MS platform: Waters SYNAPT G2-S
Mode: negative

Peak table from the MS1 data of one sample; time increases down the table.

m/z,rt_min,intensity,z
184.916,10.85,3.0e2,-
396.144,10.85,2.8e2,-
498.928,10.86,1.6e2,-
218.853,10.88,2.3e2,-
481.185,10.88,1.8e2,-
312.835,10.90,2.8e2,-
323.168,10.90,2.6e2,-
479.077,10.91,2.8e2,-
497.151,10.91,2.3e2,-
805.620,10.91,2.2e2,-
236.961,10.91,2.1e2,-
489.211,10.91,1.8e2,-
367.357,10.93,2.6e2,-
467.279,10.95,3.0e2,-
367.111,10.95,3.0e2,-
271.226,10.95,2.2e2,-
333.131,10.95,1.8e2,-
380.157,10.97,2.8e2,-
497.141,10.97,1.9e2,-
137.892,10.98,2.7e2,-
369.125,10.98,2.6e2,-
308.196,10.98,2.5e2,-
244.975,10.98,1.9e2,-
174.887,10.98,1.8e2,-
322.212,10.98,1.4e2,-
491.360,11.03,2.7e2,-
141.924,11.03,2.4e2,-
348.891,11.03,2.3e2,-
299.257,11.05,2.4e2,-
553.263,11.05,2.3e2,-
416.878,11.05,2.2e2,-
355.193,11.05,2.0e2,-
229.902,11.05,1.5e2,-
358.846,11.06,2.4e2,-
132.901,11.06,2.0e2,-
692.538,11.06,1.4e2,-
186.113,11.08,2.7e2,-
125.929,11.08,2.0e2,-
138.020,11.10,1.8e2,-
681.527,11.11,2.3e2,-
